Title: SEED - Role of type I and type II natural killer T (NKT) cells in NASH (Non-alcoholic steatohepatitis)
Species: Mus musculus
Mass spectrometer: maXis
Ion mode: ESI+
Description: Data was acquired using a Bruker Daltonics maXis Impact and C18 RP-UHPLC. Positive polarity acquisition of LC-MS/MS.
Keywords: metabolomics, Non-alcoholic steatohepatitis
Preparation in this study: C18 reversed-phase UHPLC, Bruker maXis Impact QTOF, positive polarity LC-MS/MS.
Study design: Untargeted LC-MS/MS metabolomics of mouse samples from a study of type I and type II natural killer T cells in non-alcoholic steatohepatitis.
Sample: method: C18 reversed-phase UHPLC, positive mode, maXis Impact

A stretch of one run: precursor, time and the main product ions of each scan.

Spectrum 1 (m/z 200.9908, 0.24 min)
Major: 162.9929. Moderate: 116.9883 / 126.9731 / 134.9988 / 144.9834 / 156.9779 / 163.9958 / 164.9924 / 174.9835. Minor: 84.9599 / 86.9951 / 102.9706 / 108.9621 / 146.9765 / 153.0116 / 154.9816 / 155.9694 / 157.0008 / 181.0015 / 182.9821 / 184.9711 / 190.9898.

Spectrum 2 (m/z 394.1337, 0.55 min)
Major: 258.0945. Moderate: 159.0276. Minor: 156.9791 / 159.1527 / 174.9894 / 176.0258 / 193.0016 / 196.0288 / 214.0370 / 259.0978 / 274.0542 / 292.0695.

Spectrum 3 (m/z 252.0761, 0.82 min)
Major: 234.9514. Moderate: 136.0610 / 137.0470 / 216.9384. Minor: 95.0606 / 132.0839 / 135.0655 / 138.0506 / 148.0592 / 162.0773 / 188.0520 / 192.0473 / 198.9293 / 201.0203 / 219.0282 / 230.9370 / 235.9503 / 236.9502.

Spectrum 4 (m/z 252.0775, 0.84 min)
Major: 234.9507. Moderate: 162.0775 / 198.9302 / 216.9392 / 235.9501. Minor: 126.0543 / 136.0632 / 137.0455 / 148.0608 / 188.0528 / 192.0529 / 217.9268 / 219.0276 / 236.9480.

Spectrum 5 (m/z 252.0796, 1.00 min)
Major: 234.9509. Moderate: 137.0464 / 198.9295 / 216.9411. Minor: 117.0567 / 120.0801 / 136.0617 / 138.0490 / 148.0618 / 149.0689 / 162.0756 / 174.9855 / 176.0897 / 199.9297 / 207.0756 / 232.1542 / 234.9028 / 235.9505 / 236.9520 / 252.0824.

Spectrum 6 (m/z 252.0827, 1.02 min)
Major: 137.0464 / 234.9506. Moderate: 216.9404. Minor: 119.0358 / 121.0516 / 136.0619 / 138.0530 / 149.0709 / 162.0750 / 163.0585 / 172.0390 / 172.9534 / 176.9377 / 178.0715 / 193.0584 / 198.9286 / 217.9381 / 232.0821 / 232.1531 / 235.9532 / 236.9430 / 252.0829.

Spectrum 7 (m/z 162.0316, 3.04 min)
Major: 116.0495 / 144.0446. Moderate: 89.0395 / 134.0593. Minor: 90.0403 / 91.0559 / 105.0495 / 106.0641 / 107.0489 / 117.0306 / 117.0556 / 133.0530 / 135.0630 / 143.0373 / 145.0499 / 146.0600 / 148.0392.

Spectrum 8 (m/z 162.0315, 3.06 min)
Major: 116.0492 / 144.0451. Moderate: 89.0394 / 107.0489 / 117.0558 / 134.0589 / 145.0507. Minor: 77.0415 / 79.0562 / 91.0559 / 92.0515 / 104.0486 / 105.0463 / 106.0659 / 117.0312 / 128.0251 / 133.0508 / 135.0637 / 143.0361 / 146.0600 / 148.0381 / 160.0402.

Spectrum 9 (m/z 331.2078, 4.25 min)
Major: 331.2083. Moderate: 329.1945. Minor: 95.0839 / 107.0477 / 133.0995 / 149.1284 / 226.0721 / 227.1069 / 228.0469 / 231.0780 / 232.0943 / 233.0930 / 246.1048 / 249.0905 / 253.0967 / 277.0913 / 283.1043 / 294.2419 / 312.2527.

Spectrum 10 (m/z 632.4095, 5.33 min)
Major: 355.2605 / 632.4086. Moderate: 447.2383 / 465.2507. Minor: 147.1156 / 159.1159 / 356.2653 / 373.2697 / 374.2722 / 391.2761 / 410.2584 / 410.7594 / 419.2661 / 429.2303 / 445.2211 / 446.2771 / 448.2410 / 463.2361 / 466.2528 / 481.2480 / 483.2610 / 492.2098.

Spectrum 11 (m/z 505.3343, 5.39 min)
Major: 505.3318. Moderate: 485.3334 / 503.3338. Minor: 119.0832 / 133.1040 / 147.1190 / 159.1173 / 173.1310 / 175.1480 / 187.1487 / 201.1618 / 253.1933 / 429.2262 / 439.3138 / 447.2351 / 452.2741 / 463.2343 / 465.2541 / 467.3238 / 468.3271 / 485.2834 / 486.3359.

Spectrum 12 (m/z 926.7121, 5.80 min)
Major: 926.7120. Minor: 482.8332 / 483.3353 / 908.7009 / 923.0128 / 924.6986.

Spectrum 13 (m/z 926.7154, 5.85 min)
Major: 926.7127. Minor: 191.1784 / 369.2774 / 370.2818 / 387.2905 / 421.3135 / 422.3131 / 439.3159 / 440.3268 / 445.2930 / 449.3010 / 467.3099 / 483.3406 / 485.3205 / 486.3282 / 507.2584 / 508.2605 / 525.2720 / 908.6974 / 923.0076 / 924.0086 / 924.7069.

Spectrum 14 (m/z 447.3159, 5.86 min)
Major: 445.2902 / 447.3175. Moderate: 369.2736 / 444.2853. Minor: 121.1000 / 133.0999 / 135.1143 / 159.1170 / 161.1333 / 175.1473 / 225.1565 / 251.1775 / 269.1909 / 271.2034 / 289.2164 / 327.2310 / 355.2669 / 370.2814 / 413.2341 / 429.2293 / 431.2407 / 445.2201.

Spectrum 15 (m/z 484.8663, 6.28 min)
Major: 437.2602 / 483.3410. Moderate: 254.1987 / 438.2626. Minor: 145.0979 / 147.1154 / 149.0934 / 171.1156 / 187.1482 / 199.1457 / 209.1295 / 213.1613 / 262.7132 / 263.2139 / 337.2538 / 369.2748 / 429.2052 / 430.8354 / 431.2404 / 431.3359 / 445.2879 / 447.2331.

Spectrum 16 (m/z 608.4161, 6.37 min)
Major: 357.2769. Moderate: 358.2789 / 431.2451 / 447.2393 / 449.2557 / 467.2648. Minor: 161.1314 / 221.1529 / 339.2656 / 355.2594 / 359.2805 / 402.2580 / 403.2659 / 410.2550 / 410.7574 / 411.2642 / 412.2720 / 429.2277 / 448.2393 / 450.2567 / 465.2484 / 468.2690.

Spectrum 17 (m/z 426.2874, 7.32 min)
Major: 371.2929. Moderate: 119.0834 / 135.1146 / 159.1180 / 161.1310 / 215.1805 / 372.3029. Minor: 147.1163 / 149.1338 / 175.1460 / 187.1445 / 201.1609 / 339.2603 / 399.7733 / 417.2816 / 426.2851.

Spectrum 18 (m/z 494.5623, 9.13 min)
Major: 494.5631. Minor: 158.9650.

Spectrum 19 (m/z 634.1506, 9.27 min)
Major: 634.1459. Moderate: 357.0674 / 358.0686. Minor: 223.0644 / 225.0630 / 226.0410 / 226.9485 / 227.0398 / 286.0045 / 299.0613 / 301.0558 / 302.0582 / 356.0665 / 361.0239 / 374.0981.

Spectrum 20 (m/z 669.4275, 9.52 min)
Major: 669.4301. Minor: 87.0461.

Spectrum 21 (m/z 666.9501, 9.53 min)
Major: 87.0454.

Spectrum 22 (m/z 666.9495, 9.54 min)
Major: 87.0442. Moderate: 203.1291 / 646.4324. Minor: 175.1311.

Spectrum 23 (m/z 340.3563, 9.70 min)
Major: 340.3553. Minor: 88.0771.

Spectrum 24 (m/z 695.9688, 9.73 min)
Major: 87.0440. Moderate: 261.1669.

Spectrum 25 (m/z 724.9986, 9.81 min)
Major: 87.0455. Moderate: 117.0910 / 203.1261. Minor: 261.1726.

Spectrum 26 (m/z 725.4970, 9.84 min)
Major: 87.0443 / 725.4888. Moderate: 261.1753 / 417.2482 / 704.4692.

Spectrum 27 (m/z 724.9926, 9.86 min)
Major: 87.0444. Moderate: 203.1259 / 704.9630. Minor: 117.0924 / 475.2876 / 533.3168.

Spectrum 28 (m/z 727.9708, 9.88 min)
Major: 727.9719. Moderate: 725.4965 / 726.1618. Minor: 87.0443 / 320.8596 / 704.4711 / 724.8159 / 725.1496 / 725.8223.

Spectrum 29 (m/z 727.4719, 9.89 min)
Major: 727.4699. Moderate: 87.0449 / 724.8142 / 725.4890 / 725.8275. Minor: 117.0931 / 618.7634 / 704.4718 / 725.1506 / 725.6034.

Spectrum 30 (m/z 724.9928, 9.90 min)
Major: 87.0447 / 203.1260 / 417.2407. Moderate: 175.1324 / 233.1703 / 496.8376 / 704.9702.

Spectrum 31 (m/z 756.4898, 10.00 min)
Major: 756.4924. Moderate: 87.0447. Minor: 81.0330 / 203.1249 / 417.2438 / 733.4907.

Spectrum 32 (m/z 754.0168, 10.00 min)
Major: 87.0440. Moderate: 117.0884 / 145.0820 / 200.1201 / 203.1290 / 733.4885 / 734.4919 / 754.0076.

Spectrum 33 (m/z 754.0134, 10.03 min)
Major: 87.0455. Moderate: 145.0845 / 203.1273. Minor: 751.4881.

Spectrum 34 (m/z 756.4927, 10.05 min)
Major: 756.4897. Moderate: 87.0446. Minor: 200.1214 / 203.1290 / 319.2109.

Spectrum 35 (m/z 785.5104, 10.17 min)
Major: 785.5121. Moderate: 87.0450. Minor: 145.0815 / 200.1226 / 203.1272 / 226.9458 / 261.1712 / 417.2486 / 418.2426 / 707.4493 / 762.5072.

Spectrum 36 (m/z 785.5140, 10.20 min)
Major: 785.5126. Moderate: 87.0451. Minor: 200.1209 / 203.1283 / 258.1636 / 574.3682 / 782.1786 / 783.1802 / 783.8433.

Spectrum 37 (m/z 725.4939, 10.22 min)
Major: 725.4980. Moderate: 87.0455 / 380.2452 / 409.2704 / 496.3292. Minor: 117.0929 / 157.1013 / 215.1454 / 226.9505 / 409.7621 / 447.2896 / 467.3096 / 505.3370 / 525.8518 / 554.3698 / 563.3759 / 621.4213 / 679.4591.

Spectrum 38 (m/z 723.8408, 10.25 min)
Major: 87.0442 / 409.2676 / 467.8124 / 720.4936. Moderate: 175.1318 / 203.1259 / 291.2213 / 438.2847 / 447.2859 / 496.8250 / 525.3560 / 563.3746 / 564.3762 / 592.3275 / 621.4129 / 679.4611 / 721.4941.

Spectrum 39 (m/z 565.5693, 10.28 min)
Major: 282.2784 / 310.3105. Moderate: 299.3052 / 311.3106 / 327.3379. Minor: 90.9782 / 158.9624 / 226.9506 / 281.2965 / 283.2808 / 300.3055 / 309.3246 / 312.3167 / 328.3451 / 562.3255 / 563.3809 / 565.5720.

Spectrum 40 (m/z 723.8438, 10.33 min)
Major: 87.0455 / 115.0749 / 157.1040 / 409.2647 / 438.2907 / 438.7898 / 467.3112 / 496.3307 / 621.4222 / 679.4551. Moderate: 117.0917 / 215.1458 / 233.1758 / 313.2010 / 351.2248 / 380.7480 / 409.7689 / 437.7859 / 447.2875 / 467.8116 / 720.4992 / 721.4750.

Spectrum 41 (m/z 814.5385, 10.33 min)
Major: 814.5350. Moderate: 87.0451. Minor: 145.0856 / 200.1143 / 203.1256 / 255.1552 / 533.3329 / 649.4168 / 707.4470.

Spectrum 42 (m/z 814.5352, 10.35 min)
Major: 814.5337. Moderate: 87.0437. Minor: 200.1212 / 203.1259 / 233.1684 / 261.1698 / 417.2378 / 475.2898 / 792.0372 / 812.0475.

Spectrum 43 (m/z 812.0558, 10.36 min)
Major: 87.0446. Moderate: 200.1224 / 203.1266 / 233.1740. Minor: 117.0893 / 229.1407.

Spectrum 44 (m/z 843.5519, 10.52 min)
Major: 843.5542. Moderate: 87.0443. Minor: 99.0806 / 200.1196 / 203.1258 / 319.2133 / 341.1923 / 841.5892 / 841.9052.

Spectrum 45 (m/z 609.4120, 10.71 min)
Major: 609.4133. Minor: 90.9780 / 447.2899.

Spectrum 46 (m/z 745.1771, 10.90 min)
Major: 745.1808. Minor: 117.0923 / 175.1306 / 216.9209 / 226.9495 / 313.1936 / 380.2452 / 409.2628 / 409.7682 / 429.2794 / 438.2886 / 438.7903 / 447.2919 / 496.3297 / 505.3326 / 525.3632 / 525.8478 / 554.3692 / 563.3766 / 679.4653 / 737.5052.

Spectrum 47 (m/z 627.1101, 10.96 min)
Major: 158.9629 / 216.9226 / 226.9500. Moderate: 117.0924 / 218.9178 / 380.2315 / 389.2490 / 447.2904 / 505.3331 / 506.3383 / 563.3805 / 624.4299 / 624.9404.

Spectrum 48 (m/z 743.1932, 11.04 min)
Major: 87.0461 / 117.0904 / 186.1237 / 216.9265 / 351.2235 / 409.2700 / 438.2894 / 447.2900 / 467.3127 / 496.3283 / 737.5154 / 741.4918. Moderate: 175.1324 / 380.2474 / 525.3435 / 563.3746 / 641.4291 / 679.4562.

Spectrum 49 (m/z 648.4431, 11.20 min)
Major: 648.4446. Moderate: 226.9503. Minor: 81.0330 / 117.0886 / 158.9633 / 186.1216 / 215.1513 / 216.9239 / 242.9250 / 306.8960 / 379.2409 / 389.2404 / 409.2603 / 438.2834 / 447.2908 / 467.3081 / 505.3210 / 563.3768 / 604.4262 / 621.4150 / 646.4225 / 646.9328.

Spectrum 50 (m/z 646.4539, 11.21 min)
Major: 158.9610 / 621.4154. Moderate: 218.9141 / 226.9530 / 313.2013 / 331.2094 / 380.2442 / 389.2546 / 409.2632 / 438.2889 / 447.2880 / 467.3076 / 496.3263 / 554.3676 / 563.3739 / 623.4299.

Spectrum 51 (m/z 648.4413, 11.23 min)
Major: 648.4425. Minor: 90.9757 / 107.9684 / 157.1033 / 158.9623 / 226.9508 / 233.1720 / 243.9377 / 371.2345 / 380.2472 / 389.2473 / 409.2613 / 438.2892 / 447.2895 / 467.3051 / 496.3269 / 505.3324 / 525.3483 / 563.3771 / 621.4179 / 646.4281 / 646.9331.

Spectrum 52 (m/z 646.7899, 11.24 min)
Major: 90.9778 / 158.9627 / 226.9519 / 380.2463 / 409.2701 / 438.2899 / 447.2931 / 505.3333. Moderate: 87.0457 / 117.0898 / 186.1214 / 243.9412 / 371.2393 / 389.2455 / 429.2925 / 438.7845 / 467.8120 / 506.3342 / 554.3704 / 563.3716 / 621.4147 / 622.4142.

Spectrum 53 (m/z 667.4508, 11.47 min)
Major: 226.9512 / 667.4534. Moderate: 158.9634. Minor: 87.0444 / 90.9771 / 117.0899 / 175.1307 / 186.1242 / 227.9560 / 308.9134 / 351.2272 / 362.9280 / 438.2907 / 447.2913 / 467.3090 / 505.3269 / 525.3492 / 563.3707 / 648.1091 / 648.4464.

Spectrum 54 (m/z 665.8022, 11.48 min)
Major: 158.9628 / 226.9509. Moderate: 87.0447 / 90.9791 / 117.0926 / 186.1255 / 429.2866 / 438.2865 / 505.3343 / 621.4200 / 663.4307. Minor: 216.9243 / 390.2551 / 438.7874 / 496.3364 / 563.3769 / 663.3184.

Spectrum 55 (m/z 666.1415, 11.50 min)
Major: 158.9631 / 226.9526. Moderate: 87.0445 / 90.9780 / 117.0903 / 438.7849 / 467.3051 / 663.4173. Minor: 233.1698 / 331.2087 / 362.9243 / 380.2434 / 389.2444 / 438.2843 / 447.2973 / 496.3290 / 496.8307 / 505.3330 / 525.3481 / 563.3735 / 621.4202 / 651.7814.

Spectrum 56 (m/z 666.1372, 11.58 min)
Major: 226.9507. Moderate: 117.0909 / 158.9629 / 380.2455 / 389.2505 / 438.2909 / 447.2900 / 467.3045 / 495.2633 / 505.3338 / 563.3818 / 621.4216 / 663.4377 / 664.4454. Minor: 87.0430 / 90.9781 / 157.1018 / 244.1653 / 409.7625 / 467.8114 / 496.3276 / 564.3788.

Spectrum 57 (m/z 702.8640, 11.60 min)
Major: 226.9509. Moderate: 158.9650 / 362.9245. Minor: 90.9786 / 162.9997 / 294.9376 / 430.9163 / 699.9863 / 701.1178.

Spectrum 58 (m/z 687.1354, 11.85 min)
Major: 687.1357. Minor: 87.0456 / 117.0912 / 158.9627 / 175.1317 / 226.9505 / 389.2535 / 409.2742 / 409.7662 / 438.2847 / 438.7859 / 447.2932 / 467.3141 / 467.8070 / 496.3314 / 505.3351 / 506.3370 / 563.3735 / 583.4034 / 621.4152 / 679.4626 / 685.4363.

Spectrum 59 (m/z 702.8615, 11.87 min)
Major: 226.9507. Moderate: 158.9646 / 362.9272. Minor: 90.9777 / 216.9229 / 227.9546 / 294.9347 / 430.9055 / 699.9685 / 700.4641.

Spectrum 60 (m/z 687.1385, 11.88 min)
Major: 687.1372. Minor: 117.0924 / 158.9640 / 186.1248 / 313.1959 / 371.2414 / 389.2457 / 409.2682 / 409.7653 / 438.2874 / 447.2942 / 467.3115 / 467.8123 / 496.3290 / 496.8353 / 505.3377 / 525.3452 / 554.3683 / 563.3710 / 621.4199 / 679.4655 / 685.4588.

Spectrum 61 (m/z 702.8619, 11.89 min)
Major: 226.9516. Moderate: 158.9635. Minor: 90.9776 / 129.9886 / 294.9410 / 298.9763 / 362.9271 / 430.9168 / 699.4486 / 699.9440.

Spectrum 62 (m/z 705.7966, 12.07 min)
Major: 226.9510 / 705.8024. Moderate: 158.9646 / 686.8050. Minor: 87.0439 / 90.9774 / 200.9559 / 203.1267 / 216.9271 / 227.9558 / 230.9851 / 294.9420 / 362.9231 / 417.2523 / 687.1329 / 687.4775.

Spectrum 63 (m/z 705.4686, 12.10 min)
Major: 226.9510 / 705.4669. Moderate: 87.0450 / 158.9640 / 362.9267 / 687.1334. Minor: 90.9765 / 294.9392 / 388.8449 / 430.9082 / 467.3278 / 686.8137 / 690.8033.
